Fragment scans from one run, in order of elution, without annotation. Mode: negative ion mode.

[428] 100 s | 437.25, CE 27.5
419.09:100 362.11:29 308.12:22 241.05:19 420.16:18 166.98:8 309.20:7 242.00:6 290.04:6 363.27:6 127.99:5 275.12:5 394.18:4 257.13:4 418.05:4 421.16:4 392.09:4 374.14:3

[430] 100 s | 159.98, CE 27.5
159.94:100 116.06:1

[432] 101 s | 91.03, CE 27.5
90.94:100 70.98:10 58.97:7 88.96:6

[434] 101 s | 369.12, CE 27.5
352.09:100 202.03:72 199.04:70 243.11:68 261.07:51 271.14:20 181.04:20 249.02:19 279.25:17 296.03:11 169.03:11 211.14:11 351.26:8 309.27:7 307.05:5 230.96:5 278.65:5 289.01:4

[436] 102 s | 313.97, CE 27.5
270.07:100

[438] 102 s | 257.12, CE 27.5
124.95:100 238.07:43 240.15:37 166.92:23 196.17:17 214.15:15 194.03:12 124.02:12 239.34:8 137.14:7 99.98:5 212.00:5 139.04:4 213.46:3 181.14:3 199.00:3 73.95:3

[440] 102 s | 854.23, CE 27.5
725.08:100 501.07:54 372.14:22 581.23:16 836.11:14 272.12:11 726.29:11 502.18:4 499.22:3 837.12:2 582.26:2

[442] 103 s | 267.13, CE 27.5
150.95:100 151.97:10 135.07:6 176.97:5 222.06:3 223.05:2 250.10:2 248.89:2

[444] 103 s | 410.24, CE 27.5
290.08:100 393.11:81 392.25:29 273.06:6 349.22:5 229.08:5 394.24:5 375.06:3 291.17:3

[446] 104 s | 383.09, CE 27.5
133.92:100 248.01:29 187.90:24 176.05:8 221.12:8 135.03:7 282.09:5 128.99:3 364.17:3 249.12:3 189.03:2 153.92:2

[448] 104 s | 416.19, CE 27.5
124.96:100 374.08:31 230.00:31 290.04:27 373.15:26 399.10:10 175.98:7 157.97:6 126.00:5 223.10:4 375.14:4 291.10:4 218.07:3 230.99:3 147.05:2 372.12:2 397.37:2

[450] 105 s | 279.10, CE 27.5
159.88:100 260.98:8 144.02:6 235.05:5

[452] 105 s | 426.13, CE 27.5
135.01:100 290.02:57 229.99:25 157.99:13 384.17:11 218.01:8 136.04:7 291.16:6 176.07:5 283.01:4 408.01:3 347.34:3 231.02:3 385.23:3 382.15:3 164.87:2 129.01:2 409.13:2

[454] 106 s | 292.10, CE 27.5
202.03:100 244.09:41 130.12:13 232.07:10 274.06:7 160.94:7 172.18:5 101.00:4 214.01:4

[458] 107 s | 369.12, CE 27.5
352.09:100 199.04:39 243.05:38 202.01:33 261.03:24 249.07:12 279.13:11 181.08:11 271.10:9 169.03:8 296.23:6 211.01:6 217.11:3 309.15:3 241.07:2

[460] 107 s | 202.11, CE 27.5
130.02:100

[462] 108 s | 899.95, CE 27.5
607.20:100 517.17:28 427.24:17 605.22:7

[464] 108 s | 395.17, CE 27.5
315.07:100 316.16:15 134.98:5 233.07:2

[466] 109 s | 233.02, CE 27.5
153.04:100 154.00:7 80.98:4 96.93:3

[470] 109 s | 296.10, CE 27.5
149.98:100 164.14:17 205.96:13 133.01:8 150.95:7 264.03:6 278.04:4 191.01:4

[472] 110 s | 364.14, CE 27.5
277.05:100 278.04:7 217.04:3

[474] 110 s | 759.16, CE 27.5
741.07:100 728.22:38 749.94:36 741.93:17 719.04:10 737.05:5 735.26:3 719.95:3 732.32:2

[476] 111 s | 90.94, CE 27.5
91.01:100 71.02:9 58.93:6 88.99:5

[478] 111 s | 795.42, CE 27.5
777.07:100 773.69:76 776.28:67 751.18:62 752.47:46 778.04:46 779.00:39 766.68:37 714.02:36 764.90:35 665.29:34 655.29:32 604.33:32 763.65:30 344.23:28 735.80:27 749.97:25 520.30:23

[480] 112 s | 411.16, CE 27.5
127.99:100 133.97:66 281.93:18

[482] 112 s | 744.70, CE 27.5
726.08:100 411.24:85 725.31:68 727.15:63 646.15:54 728.20:53 571.19:50 572.07:32 683.30:32 657.11:31 623.35:31 701.15:30 492.40:25 684.03:25 700.13:24 702.05:24 715.19:23 686.33:21

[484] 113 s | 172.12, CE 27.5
154.06:100 171.99:37

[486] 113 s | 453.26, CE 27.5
231.08:100 337.18:7 221.12:6 232.17:5 435.18:4 186.98:3 213.14:3 434.10:3 343.23:3

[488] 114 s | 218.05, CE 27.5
174.06:100 175.05:2

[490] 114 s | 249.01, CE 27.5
134.99:100 190.93:3 135.94:3

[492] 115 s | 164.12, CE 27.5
146.94:100 164.02:54 71.94:3

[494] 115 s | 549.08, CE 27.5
387.09:100 358.08:73 352.02:56 354.11:50 190.06:31 196.02:22 310.11:21 192.02:12 343.23:12 353.37:10 238.12:6 490.21:5 309.18:5 284.13:4 328.20:2 446.27:2 340.12:2

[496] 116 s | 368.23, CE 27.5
163.96:100 287.04:64 259.00:61 351.18:19 288.11:12 165.10:10 322.40:9 350.10:9 323.31:8 325.09:7 146.96:4 240.98:4 206.24:3 284.98:3 247.16:3 352.16:3 335.07:2 257.26:2

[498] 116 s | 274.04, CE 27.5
194.02:100 192.05:8 195.00:6

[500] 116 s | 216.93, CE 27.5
136.91:100 80.89:16 217.02:10 138.01:8 79.84:7 96.93:4

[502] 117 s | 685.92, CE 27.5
666.92:100 641.87:96 519.29:68 521.26:61 598.48:61 588.88:58 587.27:57 520.39:50 668.21:42 635.25:27 426.64:27 637.32:26 625.08:25 588.13:25 403.29:24 663.75:20 217.09:20 248.19:19

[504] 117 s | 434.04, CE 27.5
240.92:100 354.07:71 192.01:26 355.03:12 242.10:5 192.99:3 416.15:3

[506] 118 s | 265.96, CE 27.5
133.98:100 222.08:2

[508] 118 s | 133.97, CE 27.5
133.92:100

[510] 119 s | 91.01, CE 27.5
90.95:100 70.97:11 58.99:6 88.96:4

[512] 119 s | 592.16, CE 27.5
533.10:100 237.04:86 193.09:16 354.15:11 238.94:10 575.16:6 573.18:5 574.12:5 557.15:5 401.09:4 176.02:4 192.24:4

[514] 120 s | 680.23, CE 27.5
485.07:100 383.13:28 486.10:14 221.07:13 407.10:12 194.06:7 280.78:5 323.15:5 341.01:4 500.21:4 408.26:3 425.15:3 384.29:3 305.04:3 661.99:2 467.22:2 635.96:2

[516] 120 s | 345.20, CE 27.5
265.08:100 263.08:21 266.09:16 264.13:4

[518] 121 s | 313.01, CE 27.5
233.05:100 234.04:15 268.15:5

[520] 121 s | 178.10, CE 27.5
132.94:100 178.12:57 133.96:14 163.11:6 135.03:5 158.92:3

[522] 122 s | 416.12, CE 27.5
292.14:100 336.02:61 399.14:38 398.25:26 223.04:16 372.13:13 354.19:10 381.14:8 205.99:7 235.13:5 179.10:5 355.21:4 293.20:3 343.13:2 397.50:2

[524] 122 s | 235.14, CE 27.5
160.00:100 190.98:53 73.96:7 161.00:7 192.05:5

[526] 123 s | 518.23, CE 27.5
194.03:100

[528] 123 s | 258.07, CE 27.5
178.04:100 179.15:11 80.92:8

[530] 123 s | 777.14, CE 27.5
258.00:100 518.23:8 540.13:2

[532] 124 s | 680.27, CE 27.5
485.13:100 407.09:51 221.01:19 486.27:18 383.12:17 194.14:16 338.17:14 408.20:6 425.15:6 397.15:4 323.20:3 305.20:3 222.13:2 409.13:2 280.88:2

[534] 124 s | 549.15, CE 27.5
358.09:100 354.11:85 386.97:81 352.08:40 189.98:34 343.20:28 196.02:22 191.99:21 353.26:21 326.09:13 310.15:13 490.15:12 446.21:9 284.16:8 238.12:6 328.06:6 327.11:5 388.06:5

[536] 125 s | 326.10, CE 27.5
236.01:100 278.12:50 164.04:15 266.00:5 308.11:4 160.98:2 206.05:2

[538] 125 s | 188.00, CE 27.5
144.03:100

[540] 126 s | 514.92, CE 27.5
188.02:100 326.10:73 236.10:12 164.01:6 278.13:5 143.97:2

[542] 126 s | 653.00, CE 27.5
326.05:100 236.09:20 278.14:9

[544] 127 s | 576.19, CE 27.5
559.07:100 414.10:15 397.09:3 560.14:3

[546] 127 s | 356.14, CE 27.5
194.16:100

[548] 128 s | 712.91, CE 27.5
356.04:100

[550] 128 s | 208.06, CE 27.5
164.08:100 120.02:19 121.13:10 146.07:8 190.03:7 163.25:6 118.99:6 144.97:5 189.04:3

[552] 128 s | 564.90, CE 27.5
356.04:100 193.97:5

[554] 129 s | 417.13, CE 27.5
208.24:100 207.30:8 292.07:3

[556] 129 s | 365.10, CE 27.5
275.04:100 317.14:28 203.01:20 305.10:9 346.94:5 287.10:3 245.16:3

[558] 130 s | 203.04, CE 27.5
159.03:100 116.00:28 185.97:10 142.00:10 173.07:3

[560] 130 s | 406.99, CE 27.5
203.17:100

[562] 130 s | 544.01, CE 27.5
203.02:100

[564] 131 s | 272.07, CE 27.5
192.00:100 254.06:11 190.03:9 193.00:8 153.08:4 210.09:3

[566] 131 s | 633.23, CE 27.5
429.15:100 430.11:32

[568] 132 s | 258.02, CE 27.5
178.00:100 179.11:11 194.11:5

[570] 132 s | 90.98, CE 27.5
91.00:100 70.95:9 88.91:6 58.92:5

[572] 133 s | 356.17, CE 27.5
194.06:100

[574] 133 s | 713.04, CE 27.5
356.09:100

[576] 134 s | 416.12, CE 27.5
399.03:100 373.28:7 400.05:2

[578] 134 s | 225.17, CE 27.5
83.02:100 207.19:60 142.98:27 80.93:19 208.22:10 129.96:8 209.08:7 125.06:6 83.79:5 181.08:5 137.81:3 144.05:3 176.98:2

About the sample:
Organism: Rattus norvegicus
Mass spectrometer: Thermo Q Exactive Orbitrap
Sample: material: brain tissue; method: negative mode, reversed phase C18-PFP; chromatography: Reversed phase; ACE Excel 2 C18-PFP (100 x 2.1mm, 2um)
Study: Cocaine administration and withdrawal
Accession: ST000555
